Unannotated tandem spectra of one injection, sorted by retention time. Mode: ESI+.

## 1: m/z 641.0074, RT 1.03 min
194.9937 / 10.9
358.0457 / 10.6
429.2804 / 10.6
451.7861 / 10.9
464.8388 / 24.5
484.8846 / 8.3
488.4495 / 10.6
488.5960 / 10.9
527.6745 / 18.5
533.7396 / 16.6
538.8988 / 10.6
540.0125 / 23.0
542.0033 / 20.4
558.6413 / 10.9
560.7267 / 15.5
562.6188 / 11.3
582.0441 / 11.3
602.0209 / 100.0
603.0226 / 12.8
622.0090 / 12.5
625.7706 / 15.5
637.9894 / 9.8

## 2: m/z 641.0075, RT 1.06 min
143.0829 / 15.7
320.9874 / 25.4
329.1781 / 19.3
399.1159 / 12.2
425.8498 / 19.8
458.7917 / 11.2
468.1929 / 20.8
477.7263 / 19.8
493.3145 / 11.7
514.9067 / 11.2
527.6760 / 16.2
537.3426 / 13.7
541.0159 / 17.3
552.7956 / 11.7
578.7012 / 14.7
602.0184 / 100.0
622.0242 / 14.2

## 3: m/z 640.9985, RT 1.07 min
250.9709 / 25.7
279.0225 / 35.3
300.9085 / 28.7
331.8860 / 43.4
381.9021 / 24.3
414.8383 / 28.7
422.0467 / 25.7
462.8068 / 37.5
469.4810 / 33.1
476.1459 / 27.9
482.4193 / 23.5
517.9743 / 25.7
521.9072 / 38.2
522.3099 / 23.5
522.9772 / 35.3
532.2036 / 29.4
535.8454 / 24.3
540.7134 / 27.2
589.9768 / 33.8
602.0158 / 100.0
603.0142 / 44.1
604.0255 / 23.5

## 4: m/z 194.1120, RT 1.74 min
79.0523 / 5.4
81.9364 / 7.6
103.0326 / 7.3
107.0488 / 47.6
108.0524 / 7.2
108.9624 / 5.8
111.0852 / 8.0
117.9337 / 6.5
118.9187 / 6.0
124.9744 / 6.2
134.8913 / 5.7
134.9422 / 6.4
135.0436 / 100.0
136.9354 / 8.3
137.0944 / 6.8
141.9692 / 5.7
152.9063 / 5.7
154.9449 / 5.7
170.9162 / 6.0
176.9328 / 8.6
186.9332 / 5.7
188.9287 / 11.0

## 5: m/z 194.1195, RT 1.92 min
90.8913 / 6.1
90.9476 / 6.1
92.9013 / 8.2
95.0836 / 7.0
102.9463 / 6.9
106.9349 / 6.9
107.0488 / 40.9
118.9443 / 11.1
135.0434 / 100.0
136.0491 / 19.3
136.9268 / 6.4
138.9425 / 7.9
140.9499 / 6.6
140.9862 / 6.9
168.9283 / 6.4
170.9237 / 6.1
172.9572 / 6.4
172.9984 / 8.2
186.9381 / 6.6
188.9236 / 6.6
189.8218 / 6.9
194.1162 / 6.9

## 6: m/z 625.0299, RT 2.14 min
540.0060 / 12.5
622.0289 / 100.0
623.0314 / 18.1

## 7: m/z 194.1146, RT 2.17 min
107.0470 / 36.5
107.9268 / 9.1
118.9233 / 5.8
132.9047 / 5.4
135.0448 / 100.0
136.0458 / 5.6
136.9539 / 6.0
140.0301 / 5.3
151.9522 / 5.7
152.9318 / 5.1
162.8986 / 7.3
163.0396 / 5.4
165.0937 / 6.6
168.9231 / 6.0
176.0758 / 6.3
185.9262 / 4.8
188.9185 / 7.6
194.1173 / 11.3

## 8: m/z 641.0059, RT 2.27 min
244.1641 / 17.1
281.8977 / 11.1
317.6744 / 11.5
331.9435 / 11.9
356.0234 / 16.3
405.3490 / 10.3
454.6518 / 17.9
459.9882 / 14.3
469.7976 / 10.7
493.8221 / 10.3
499.8680 / 13.1
512.9061 / 12.7
518.7460 / 16.3
518.8531 / 14.7
523.9114 / 15.1
524.8678 / 12.3
539.9999 / 14.3
545.7105 / 13.9
553.7206 / 14.3
582.0345 / 17.1
602.0150 / 100.0
603.0252 / 23.0

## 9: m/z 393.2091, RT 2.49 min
87.0441 / 7.7
125.9593 / 6.3
157.0212 / 17.4
175.9924 / 6.3
176.0238 / 6.7
247.1202 / 9.0
248.9722 / 8.2
266.9797 / 7.5
274.8963 / 7.7
276.9799 / 7.7
283.1145 / 9.4
288.9280 / 7.0
290.9505 / 7.3
307.1312 / 7.0
309.1551 / 7.7
318.9611 / 10.1
329.6617 / 11.6
340.9720 / 8.7
346.9582 / 6.5
348.2005 / 8.9
371.9487 / 7.5
393.2128 / 100.0

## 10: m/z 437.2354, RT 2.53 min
119.0493 / 7.1
186.8691 / 9.1
186.9219 / 6.2
186.9920 / 8.4
191.0416 / 7.3
195.0194 / 9.0
205.0380 / 7.1
212.9403 / 7.3
228.9540 / 7.1
235.0755 / 7.6
244.8735 / 8.8
250.9388 / 6.3
287.1395 / 6.2
291.8350 / 6.5
291.9333 / 6.5
296.8663 / 7.3
309.0815 / 6.7
315.1285 / 7.1
319.3556 / 10.3
350.4077 / 9.0
434.2461 / 6.3
437.2376 / 100.0

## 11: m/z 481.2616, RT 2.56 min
97.0282 / 6.9
146.9104 / 9.3
158.0166 / 13.4
177.0905 / 6.9
190.8717 / 10.9
196.9300 / 15.5
230.0054 / 18.8
244.9705 / 6.9
262.9005 / 6.9
267.8031 / 6.5
300.0013 / 8.6
307.8570 / 8.3
309.9125 / 15.1
312.9368 / 6.9
339.0015 / 7.6
344.9503 / 8.1
355.9814 / 9.7
360.2411 / 6.7
374.0755 / 9.0
412.9325 / 7.4
461.7980 / 7.6
481.2652 / 100.0

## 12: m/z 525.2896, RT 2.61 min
102.9696 / 10.8
115.9582 / 8.7
165.0889 / 12.4
170.0420 / 8.5
217.0614 / 7.3
243.0275 / 6.6
248.9173 / 8.9
297.9421 / 6.8
301.9854 / 8.5
318.0644 / 8.9
328.9758 / 7.5
336.8817 / 8.5
344.0310 / 8.5
366.8017 / 4.9
385.8644 / 6.6
404.8539 / 8.9
405.4609 / 5.9
445.2761 / 12.7
448.8530 / 6.1
453.7844 / 9.2
492.2675 / 6.8
525.2897 / 100.0

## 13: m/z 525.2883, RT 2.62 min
136.9358 / 12.5
158.0218 / 13.0
205.9505 / 10.9
247.0874 / 10.4
270.8652 / 10.2
312.0246 / 9.9
329.0511 / 13.0
330.0594 / 13.3
330.1817 / 13.8
337.9800 / 15.6
338.8925 / 14.6
375.7346 / 11.5
399.8413 / 12.8
404.9615 / 9.6
415.8183 / 9.6
430.0232 / 13.3
431.8598 / 11.2
460.6623 / 10.7
469.7585 / 14.6
475.2207 / 11.2
495.0273 / 14.3
525.2877 / 100.0

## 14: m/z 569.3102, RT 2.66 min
129.1030 / 12.1
159.1152 / 15.0
160.9300 / 13.7
186.1224 / 10.6
189.1114 / 13.7
223.1415 / 11.9
225.9643 / 10.8
266.9836 / 12.4
270.8887 / 15.0
273.0622 / 10.6
275.0773 / 12.1
322.8818 / 10.3
342.9912 / 11.3
358.8645 / 13.9
386.8565 / 13.9
421.7684 / 15.2
432.8738 / 15.2
434.9082 / 10.3
457.4758 / 16.7
474.4898 / 14.4
521.9810 / 12.4
569.3123 / 100.0

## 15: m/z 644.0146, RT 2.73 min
183.0136 / 15.6
204.9720 / 12.2
208.1335 / 12.5
226.1262 / 14.4
254.9226 / 12.2
257.9021 / 11.1
262.9265 / 12.2
285.9901 / 11.4
408.9353 / 13.3
419.8319 / 13.9
428.9662 / 11.1
445.7838 / 13.6
478.9894 / 16.4
494.8242 / 12.5
526.7642 / 13.3
528.8591 / 11.9
529.9547 / 11.4
576.7065 / 12.5
582.0176 / 14.7
583.0294 / 11.1
602.0245 / 100.0
622.0312 / 28.3

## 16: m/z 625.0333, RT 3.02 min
477.9892 / 5.4
540.0062 / 11.7
622.0287 / 100.0
623.0312 / 17.3

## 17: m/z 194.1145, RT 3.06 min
82.9328 / 5.1
83.9415 / 4.8
84.9585 / 6.6
107.0495 / 58.1
111.0859 / 6.0
116.9614 / 6.4
134.0578 / 7.1
135.0429 / 100.0
136.0469 / 34.8
162.0734 / 4.7
183.0185 / 6.0
185.0630 / 6.3
194.1185 / 14.3

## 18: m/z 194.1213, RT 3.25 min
91.0547 / 6.1
96.9970 / 5.2
105.0680 / 14.1
107.0483 / 55.2
112.0749 / 7.0
115.9640 / 7.0
118.9685 / 6.7
133.0634 / 7.2
135.0426 / 100.0
136.0414 / 10.3
137.0542 / 8.7
138.9760 / 6.4
149.0566 / 10.8
154.9475 / 8.7
168.8620 / 7.4
178.9190 / 4.4
180.9935 / 5.6
186.9322 / 6.1
190.9626 / 7.0

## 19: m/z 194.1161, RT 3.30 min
84.9587 / 6.2
85.9432 / 5.0
91.0532 / 5.5
92.8992 / 4.0
98.0616 / 7.9
105.0700 / 5.1
107.0485 / 83.6
110.9101 / 4.6
118.9230 / 6.0
131.9212 / 5.8
135.0439 / 100.0
136.0459 / 13.1
150.8670 / 4.9
154.0740 / 6.0
154.9424 / 4.7

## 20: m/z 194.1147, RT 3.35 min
84.9588 / 5.4
87.9598 / 5.8
95.0408 / 6.5
99.0066 / 8.0
107.0485 / 53.0
107.9304 / 6.3
108.0544 / 8.0
110.0086 / 10.4
117.0302 / 6.2
123.9523 / 7.6
128.0604 / 6.9
131.9200 / 9.3
134.0825 / 6.6
135.0442 / 100.0
136.9306 / 11.4
146.0555 / 5.4
151.0309 / 5.5
154.9420 / 9.5
160.9005 / 5.8
166.9428 / 7.7
170.9112 / 5.4
181.9604 / 6.0

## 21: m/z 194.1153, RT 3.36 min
77.0384 / 6.6
90.8996 / 7.6
91.0581 / 9.8
103.0571 / 9.6
105.0733 / 6.4
107.0491 / 68.2
107.9554 / 6.4
114.9527 / 4.5
116.9682 / 6.1
116.9944 / 11.1
118.0640 / 9.4
135.0442 / 100.0
136.0486 / 17.0
136.1111 / 7.8
140.9502 / 8.8
149.9360 / 5.5
150.9152 / 8.2
168.9211 / 5.7
178.9191 / 4.9
186.9411 / 5.3
194.1117 / 8.4

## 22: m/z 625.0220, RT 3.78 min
455.9859 / 4.2
477.9914 / 5.4
540.0081 / 12.6
558.0162 / 4.1
622.0287 / 100.0
623.0312 / 21.2

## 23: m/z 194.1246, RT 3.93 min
79.0552 / 7.8
91.0551 / 9.3
92.9478 / 4.8
97.9885 / 7.2
98.9865 / 6.7
106.9790 / 7.8
107.0488 / 100.0
108.0544 / 8.8
113.0308 / 6.2
118.9360 / 5.3
132.0464 / 9.0
134.8913 / 6.2
135.0450 / 80.4
138.1047 / 5.5
141.9155 / 7.4
148.1083 / 7.9
149.0381 / 4.6
152.9410 / 13.4
174.9778 / 5.6
180.8934 / 7.1

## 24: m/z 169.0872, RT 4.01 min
78.0433 / 10.0
84.9597 / 100.0
88.9531 / 7.8
95.0466 / 8.5
96.9953 / 10.0
102.9465 / 10.5
102.9698 / 27.8
103.0356 / 5.5
105.0678 / 9.3
106.9263 / 11.0
169.0862 / 8.0

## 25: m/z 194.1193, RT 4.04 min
79.0520 / 6.2
84.9594 / 5.1
93.0748 / 6.8
107.0490 / 31.4
119.9608 / 6.3
128.9895 / 4.7
133.0162 / 5.5
135.0443 / 100.0
136.9314 / 6.5
146.9993 / 5.5
154.0686 / 7.5
157.0033 / 5.9
186.9344 / 4.7

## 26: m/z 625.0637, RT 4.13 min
477.9905 / 4.2
540.0069 / 12.7
622.0289 / 100.0
623.0313 / 18.4

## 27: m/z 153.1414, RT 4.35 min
82.0649 / 6.8
92.8998 / 9.1
98.0805 / 12.7
98.9894 / 10.6
125.1072 / 5.5
153.1382 / 100.0

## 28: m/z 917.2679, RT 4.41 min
109.0429 / 8.4
132.9865 / 7.4
137.0822 / 9.1
285.1202 / 6.8
291.0956 / 8.2
296.2574 / 100.0
297.2622 / 17.9
302.9417 / 9.9
325.1783 / 8.4
340.8378 / 8.0
454.8176 / 8.4
494.8248 / 7.4
497.1013 / 8.6
504.6917 / 6.5
541.7969 / 10.3
603.5438 / 10.5
610.3378 / 12.2
613.7619 / 8.2
626.3411 / 11.0
634.9682 / 8.0
775.7583 / 7.2
842.1309 / 8.2

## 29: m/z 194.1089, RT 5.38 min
79.0507 / 4.9
82.9341 / 5.8
84.9597 / 9.1
85.9455 / 4.3
90.9018 / 9.5
97.9925 / 5.1
98.0577 / 4.8
98.9754 / 5.4
102.9680 / 4.6
107.0486 / 55.9
108.0507 / 4.3
108.9987 / 6.4
134.9453 / 6.3
135.0433 / 100.0
136.0474 / 7.7
137.0518 / 9.7
150.9113 / 4.5
151.0297 / 5.8
168.0608 / 4.3
173.0138 / 6.1
190.9262 / 4.1

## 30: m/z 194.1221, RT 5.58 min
77.0380 / 5.5
92.0292 / 4.7
95.0511 / 16.1
95.9727 / 6.6
101.9485 / 16.5
107.0489 / 85.1
116.9609 / 6.4
117.9367 / 6.4
118.0404 / 6.4
121.0269 / 6.3
135.0443 / 100.0
141.9550 / 4.5
170.9646 / 7.1
180.9107 / 7.5
180.9606 / 5.1
184.9106 / 5.3
186.9345 / 4.3

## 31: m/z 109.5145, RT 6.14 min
77.9982 / 50.0
81.9347 / 13.6
84.9456 / 32.6
84.9933 / 19.8
87.0032 / 100.0
90.9474 / 20.2
96.0652 / 17.1
97.9328 / 15.5
98.9582 / 14.7
99.9462 / 11.2
101.9512 / 19.0
106.0153 / 19.4
106.9634 / 12.8

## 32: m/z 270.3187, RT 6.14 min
99.0783 / 28.7
133.9741 / 20.8
135.1189 / 24.7
135.9662 / 21.3
149.1385 / 21.9
167.0155 / 30.9
174.8981 / 20.2
185.2176 / 23.0
186.2222 / 100.0
199.0611 / 23.0
201.8852 / 28.7
205.1276 / 28.7
210.9201 / 27.5
226.8919 / 20.2
235.0717 / 29.2
240.8783 / 27.0
245.0860 / 21.9
247.0983 / 29.8
250.0871 / 24.7
256.1147 / 21.3
260.8655 / 23.6
261.0745 / 25.3

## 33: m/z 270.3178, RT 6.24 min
81.9582 / 7.3
85.0667 / 7.4
88.0727 / 5.3
96.0866 / 6.5
100.0198 / 8.0
100.1077 / 9.4
104.9476 / 6.7
147.0004 / 8.1
151.8944 / 10.1
156.0912 / 11.0
165.9825 / 10.1
171.0143 / 7.3
186.2211 / 64.6
187.2276 / 9.4
200.9526 / 11.9
204.9542 / 7.6
222.1414 / 17.0
233.0314 / 6.7
259.1029 / 6.2
263.1001 / 6.2
268.3000 / 5.7
270.3138 / 100.0

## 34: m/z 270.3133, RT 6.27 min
84.9585 / 5.2
102.1248 / 6.3
105.0315 / 4.6
110.9549 / 4.8
120.9452 / 3.4
124.1214 / 5.5
125.0314 / 3.8
153.1273 / 3.6
167.0298 / 4.4
168.9308 / 3.3
176.1129 / 4.4
176.9703 / 3.6
184.2059 / 8.8
184.8802 / 3.6
186.2208 / 24.2
189.9580 / 7.9
196.1190 / 3.8
208.9251 / 3.4
213.0605 / 3.0
222.1363 / 5.3
231.1353 / 3.6
270.3160 / 100.0

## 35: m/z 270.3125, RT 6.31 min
77.9952 / 6.2
83.0833 / 4.2
98.9738 / 6.3
99.0826 / 7.7
102.1290 / 10.7
107.0074 / 6.2
111.0789 / 5.3
134.0361 / 5.6
138.9991 / 10.0
176.9583 / 7.2
186.2246 / 21.7
187.2268 / 11.0
203.8950 / 4.2
204.9465 / 5.9
208.0380 / 5.0
209.1512 / 7.8
213.0605 / 5.4
217.9523 / 6.0
218.8678 / 4.7
245.0840 / 4.7
257.0846 / 4.4
270.3157 / 100.0

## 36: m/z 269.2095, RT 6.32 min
98.9750 / 13.3
109.0985 / 10.7
113.9609 / 9.4
120.0818 / 14.3
123.0819 / 14.3
146.0546 / 11.0
151.0825 / 14.6
156.9762 / 8.4
161.1332 / 14.9
167.1421 / 12.7
186.1867 / 16.9
186.2218 / 100.0
187.2265 / 29.5
195.1238 / 18.8
201.0992 / 15.6
202.8755 / 14.3
222.1410 / 13.3
246.9058 / 14.0
249.0818 / 26.3
267.1144 / 18.2

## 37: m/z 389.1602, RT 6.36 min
91.0547 / 14.1
147.0230 / 5.9
151.9816 / 4.6
182.9975 / 4.9
211.0251 / 23.2
211.1461 / 4.7
212.0184 / 5.1
213.0290 / 15.9
229.0373 / 42.3
230.0346 / 14.3
247.0447 / 100.0
248.0439 / 8.7
249.0399 / 9.4
257.0771 / 4.8
269.0444 / 14.8
270.0216 / 5.4
287.0538 / 40.4
288.0615 / 10.7
305.0679 / 25.9
307.0747 / 5.2
323.0783 / 26.6
325.0812 / 8.6

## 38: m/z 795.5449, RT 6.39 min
110.9715 / 10.0
142.0068 / 10.0
184.0750 / 8.1
244.9372 / 7.6
322.8512 / 8.5
334.9742 / 7.8
337.8995 / 8.5
338.7715 / 10.7
396.8509 / 11.7
429.1484 / 7.3
502.8770 / 9.0
522.6575 / 8.3
528.6110 / 12.4
537.0072 / 7.8
600.0850 / 8.8
615.4891 / 9.5
622.0670 / 8.3
663.0156 / 11.0
666.9195 / 9.5
695.9943 / 16.8
738.0027 / 8.8
795.5453 / 100.0

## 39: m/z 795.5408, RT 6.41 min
117.9944 / 10.4
123.0053 / 7.9
158.9618 / 8.5
168.9308 / 7.7
171.0308 / 6.9
200.9488 / 7.9
211.0875 / 6.5
231.0640 / 11.0
242.8421 / 10.2
253.0380 / 11.0
264.2790 / 11.0
272.2568 / 10.6
277.9552 / 6.5
323.1094 / 8.5
355.2498 / 8.1
383.2159 / 6.9
566.9572 / 6.9
575.9023 / 10.8
642.9041 / 11.4
647.3290 / 7.9
721.0875 / 7.3
795.5475 / 100.0

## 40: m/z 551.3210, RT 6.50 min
127.0401 / 7.2
129.1180 / 10.1
193.0885 / 14.9
219.0378 / 9.1
277.2169 / 11.3
303.1469 / 7.9
316.1987 / 7.2
317.1170 / 10.8
371.0531 / 8.4
379.2649 / 8.4
385.2206 / 11.5
390.2242 / 10.6
392.1825 / 14.4
403.8298 / 13.0
429.0182 / 9.8
468.1129 / 8.4
492.3137 / 9.6
514.7441 / 5.8
534.3356 / 5.8
549.0115 / 11.7
549.2219 / 12.2
551.3214 / 100.0

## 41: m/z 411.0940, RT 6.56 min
83.0857 / 6.3
102.9704 / 6.2
107.0465 / 5.2
119.0532 / 5.4
141.0756 / 8.9
150.0470 / 6.5
151.1101 / 5.4
160.9993 / 5.2
169.0493 / 5.9
180.9991 / 5.5
182.1155 / 5.1
199.1311 / 8.5
203.9966 / 5.1
213.8094 / 9.4
241.0327 / 6.8
252.8852 / 6.3
255.1287 / 5.9
263.2344 / 5.2
282.1664 / 8.3
301.0635 / 6.6
331.2633 / 9.6
411.0917 / 100.0

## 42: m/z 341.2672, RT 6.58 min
82.0711 / 7.2
83.0840 / 6.1
100.0724 / 5.4
107.0854 / 10.7
174.9875 / 4.3
184.8824 / 5.1
195.0015 / 4.4
198.9935 / 3.7
201.0591 / 5.5
210.0112 / 4.1
253.1928 / 7.1
257.1878 / 7.2
280.2979 / 4.6
285.1718 / 8.4
304.3086 / 3.8
327.2312 / 6.0
341.2651 / 100.0

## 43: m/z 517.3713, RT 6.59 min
80.9457 / 5.9
90.9750 / 8.5
165.0928 / 6.4
178.0940 / 8.3
238.9816 / 5.9
255.1319 / 6.9
266.1644 / 7.6
268.2625 / 6.2
272.0477 / 7.6
274.9054 / 7.5
303.2360 / 4.1
310.8285 / 5.2
320.0007 / 8.0
333.0667 / 6.4
378.8267 / 8.0
393.2572 / 4.8
426.1734 / 6.2
443.1013 / 5.0
515.3610 / 5.7
517.3683 / 100.0

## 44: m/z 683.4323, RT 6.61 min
235.0207 / 7.7
249.2603 / 8.8
264.2800 / 6.6
277.9185 / 8.3
284.8176 / 7.1
297.2609 / 7.1
302.8297 / 6.4
304.1946 / 7.4
319.2225 / 6.1
325.1609 / 7.7
344.8329 / 6.9
346.2553 / 11.5
361.7586 / 8.9
505.1307 / 10.6
510.9266 / 6.4
513.0987 / 6.9
563.3726 / 5.9
611.1419 / 5.7
615.0735 / 7.1
629.0226 / 6.1
635.3762 / 7.6
683.4352 / 100.0

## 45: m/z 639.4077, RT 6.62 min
80.9479 / 4.3
82.9425 / 5.1
95.0098 / 4.8
137.0155 / 5.2
144.9167 / 4.6
199.0930 / 6.6
228.1335 / 6.2
244.8530 / 4.8
281.0998 / 6.2
289.0657 / 4.8
296.0984 / 6.2
311.8643 / 5.5
368.8857 / 6.2
380.9716 / 5.5
397.2517 / 6.4
431.2154 / 5.0
484.1617 / 5.1
500.3063 / 4.6
523.1843 / 5.0
636.3459 / 7.9
637.1122 / 4.5
639.4096 / 100.0

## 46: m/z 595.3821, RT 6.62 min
123.0442 / 6.1
151.0832 / 7.2
153.0163 / 5.8
156.0770 / 6.9
189.0179 / 5.5
193.0824 / 7.9
195.0610 / 7.0
215.0907 / 6.7
224.0333 / 5.5
227.2112 / 7.5
264.2671 / 5.5
284.8123 / 13.4
290.0862 / 5.6
299.0517 / 9.2
300.0684 / 6.1
389.2250 / 6.1
398.9897 / 7.0
402.2384 / 6.2
435.2763 / 8.6
519.0113 / 7.3
556.2787 / 6.2
595.3809 / 100.0

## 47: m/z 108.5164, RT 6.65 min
78.9985 / 16.8
84.9431 / 14.3
88.0043 / 60.5
92.9468 / 12.2
93.0510 / 16.4
97.0082 / 100.0
98.9515 / 18.1
98.9637 / 25.2
100.9443 / 17.2
101.9496 / 11.3

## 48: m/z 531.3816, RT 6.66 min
153.0726 / 6.3
183.0478 / 6.1
196.9316 / 6.6
200.9509 / 4.6
229.0824 / 7.9
269.1057 / 6.1
272.0200 / 10.2
272.2558 / 4.6
280.9188 / 4.6
283.2654 / 5.6
285.1873 / 5.8
287.2347 / 6.9
295.1923 / 10.2
307.8911 / 5.1
311.9995 / 5.9
315.2755 / 4.6
367.0134 / 4.6
475.3580 / 7.6
485.1113 / 7.7
489.3228 / 5.6
529.3892 / 13.2
531.3862 / 100.0

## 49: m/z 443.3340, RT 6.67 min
80.9464 / 5.6
83.0817 / 4.3
107.0338 / 5.7
123.0772 / 4.2
155.0646 / 3.5
165.1033 / 5.0
167.9885 / 6.5
177.0195 / 4.1
184.8892 / 7.2
193.8945 / 2.7
199.0274 / 4.0
199.0568 / 3.7
212.2043 / 4.8
212.2404 / 4.1
232.1680 / 5.0
278.8101 / 4.3
284.9362 / 6.9
287.1661 / 5.7
359.1541 / 3.3
440.4361 / 3.5
441.3197 / 6.9
443.3331 / 100.0

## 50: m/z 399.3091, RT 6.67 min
83.0856 / 5.0
115.9641 / 10.5
120.9960 / 5.8
125.0023 / 6.4
148.9652 / 6.6
149.9895 / 5.4
169.0306 / 6.8
169.1571 / 5.3
186.9914 / 7.7
189.1600 / 6.1
192.9978 / 6.5
197.0711 / 5.0
213.0358 / 5.9
220.0573 / 5.7
227.0586 / 9.4
241.0875 / 5.8
255.0869 / 7.1
264.2737 / 6.2
289.9482 / 5.5
343.2266 / 5.4
345.2273 / 8.3
399.3075 / 100.0

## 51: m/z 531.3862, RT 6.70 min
157.0168 / 2.0
192.0138 / 1.1
197.0680 / 1.0
235.1066 / 1.2
246.2448 / 1.0
283.2661 / 3.3
284.2665 / 1.8
311.0182 / 1.1
343.2183 / 0.9
355.2499 / 0.9
389.2145 / 0.6
460.1391 / 1.3
473.3420 / 0.6
517.4886 / 0.7
529.3802 / 1.9
531.3867 / 100.0

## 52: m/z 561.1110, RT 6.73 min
90.9756 / 12.4
184.8881 / 23.3
204.9445 / 14.8
207.1014 / 14.0
209.0816 / 15.6
237.1085 / 12.8
271.0805 / 20.2
280.0051 / 15.6
281.2767 / 14.4
287.1443 / 19.4
289.9084 / 14.8
291.9184 / 13.6
299.0641 / 14.8
343.2211 / 16.7
376.0852 / 22.9
379.2016 / 20.2
465.1936 / 13.6
515.8009 / 13.6
542.4836 / 16.7
558.3824 / 17.5
559.3768 / 23.7
561.1062 / 100.0

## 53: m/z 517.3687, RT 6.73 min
80.9437 / 5.1
115.9855 / 4.9
126.9729 / 6.7
140.0409 / 7.0
191.9098 / 9.0
207.0369 / 7.7
211.9027 / 6.3
214.9139 / 5.7
217.1054 / 5.1
225.0431 / 5.8
226.0151 / 6.4
270.1351 / 5.1
283.2655 / 4.7
299.0253 / 5.5
299.0674 / 5.7
305.2501 / 5.8
334.2550 / 9.5
379.2378 / 5.5
510.9573 / 4.9
514.3792 / 5.7
515.3533 / 15.6
517.3666 / 100.0

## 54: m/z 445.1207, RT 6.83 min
93.9542 / 5.1
105.0731 / 5.8
128.9542 / 10.9
140.0721 / 6.7
147.0662 / 6.3
149.0436 / 23.5
163.0429 / 6.7
167.0588 / 15.8
173.0788 / 5.6
190.9634 / 4.3
197.9259 / 6.9
213.1419 / 6.7
225.0429 / 20.4
226.0431 / 5.6
227.0228 / 6.4
325.1662 / 4.3
341.0181 / 23.4
342.8979 / 4.4
359.0216 / 12.5
405.2369 / 4.8
436.8075 / 5.8
443.3323 / 100.0

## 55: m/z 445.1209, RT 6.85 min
82.9448 / 5.7
91.0548 / 4.3
107.0818 / 6.7
123.0393 / 5.9
137.0593 / 5.7
139.0656 / 4.1
147.0611 / 5.3
169.0323 / 5.8
184.8898 / 4.8
195.1342 / 5.4
287.7991 / 4.2
310.3294 / 4.4
341.0227 / 5.2
383.2626 / 4.7
429.2570 / 4.2
443.3365 / 100.0

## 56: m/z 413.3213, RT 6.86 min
80.9413 / 7.0
90.9781 / 10.9
96.0932 / 8.3
165.0846 / 6.8
178.0936 / 6.8
183.8120 / 6.4
184.0699 / 10.6
184.8882 / 7.7
185.8723 / 10.4
189.0177 / 13.6
253.9886 / 8.1
261.8978 / 7.2
275.0863 / 9.4
275.1516 / 6.4
313.1345 / 9.4
413.3254 / 100.0

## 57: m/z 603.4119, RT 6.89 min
100.9566 / 7.8
162.0590 / 11.1
181.0163 / 14.1
200.9812 / 9.8
226.9447 / 8.8
247.1810 / 9.8
259.1255 / 13.6
288.0059 / 7.8
308.9502 / 6.5
322.2683 / 10.1
373.3391 / 8.3
422.9598 / 6.3
431.2527 / 11.1
431.2720 / 13.8
437.1951 / 7.8
465.2413 / 10.3
477.0357 / 13.6
487.3271 / 8.8
559.4059 / 5.3
601.4860 / 7.8
603.4067 / 100.0

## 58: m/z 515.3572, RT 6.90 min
80.9510 / 5.6
81.0688 / 7.0
83.0565 / 6.6
128.9537 / 15.8
146.9998 / 7.6
163.0814 / 5.6
183.1335 / 7.9
196.9225 / 5.6
251.0700 / 6.7
256.2648 / 9.5
263.0836 / 6.3
311.2969 / 6.0
312.8381 / 5.3
356.0250 / 6.9
357.2416 / 6.3
402.1630 / 5.6
417.3065 / 7.3
435.2338 / 10.1
467.8429 / 6.6
513.3455 / 6.4
513.4974 / 6.9
515.3567 / 100.0

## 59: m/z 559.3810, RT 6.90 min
211.0328 / 8.4
227.8848 / 6.2
241.9812 / 7.0
248.2433 / 5.8
260.9278 / 8.1
270.2862 / 6.5
283.2588 / 12.1
289.8986 / 6.2
306.0282 / 7.2
311.2982 / 16.7
312.2935 / 7.7
346.9759 / 5.8
383.7212 / 10.0
488.3112 / 5.6
492.3857 / 7.6
504.1314 / 10.9
516.2040 / 6.2
522.1495 / 7.4
556.5114 / 6.0
557.2668 / 6.5
557.3080 / 8.1
559.3859 / 100.0

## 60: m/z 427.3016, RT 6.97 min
90.9759 / 15.0
104.9945 / 8.8
111.0407 / 6.2
132.9947 / 5.4
158.9659 / 13.5
184.1346 / 5.2
207.0384 / 8.2
207.1252 / 9.6
208.0452 / 9.1
230.9891 / 7.2
234.0674 / 9.3
239.0908 / 7.5
255.1198 / 7.7
301.1468 / 11.1
302.1445 / 5.5
315.1251 / 14.7
316.1212 / 9.9
329.3116 / 5.5
353.1424 / 8.0
388.1457 / 6.5
425.2863 / 80.1
427.3033 / 100.0

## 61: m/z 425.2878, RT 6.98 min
81.0728 / 29.1
82.9434 / 21.7
123.0406 / 20.1
132.9935 / 25.9
184.8894 / 18.0
198.0716 / 20.1
207.9666 / 22.2
213.0211 / 21.7
232.9619 / 21.7
268.9873 / 18.0
278.7848 / 28.6
288.1538 / 37.0
304.1072 / 21.2
311.2873 / 25.4
344.0725 / 20.1
354.9737 / 18.5
365.1608 / 23.8
378.2529 / 19.0
407.1984 / 17.5
423.1968 / 36.5
423.2444 / 20.6
425.2936 / 100.0

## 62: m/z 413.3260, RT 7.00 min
90.9743 / 8.6
109.0642 / 9.3
119.0870 / 8.8
151.0860 / 11.7
157.0629 / 6.8
184.8927 / 7.5
195.1009 / 6.6
201.0837 / 7.0
304.0488 / 8.4
305.2154 / 11.5
307.0277 / 7.7
351.1776 / 9.9
357.2159 / 7.7
367.0884 / 7.9
375.2777 / 10.8
393.2178 / 11.7
407.2956 / 5.1
411.1970 / 7.7
411.2413 / 10.8
411.3095 / 13.7
413.3244 / 100.0

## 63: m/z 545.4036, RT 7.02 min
85.1018 / 4.7
105.0381 / 5.1
132.9892 / 3.9
133.9734 / 3.8
156.9871 / 4.5
195.1963 / 4.7
215.0615 / 6.8
216.9234 / 10.7
223.1528 / 4.7
223.1979 / 5.3
233.0831 / 4.6
242.9391 / 5.7
252.8804 / 4.0
257.2724 / 4.0
296.1564 / 4.7
329.1880 / 4.1
407.1935 / 4.4
443.3404 / 4.1
497.2297 / 3.9
506.4862 / 6.6
543.3969 / 8.5
545.4048 / 100.0

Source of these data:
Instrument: maXis
Run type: blank
Method: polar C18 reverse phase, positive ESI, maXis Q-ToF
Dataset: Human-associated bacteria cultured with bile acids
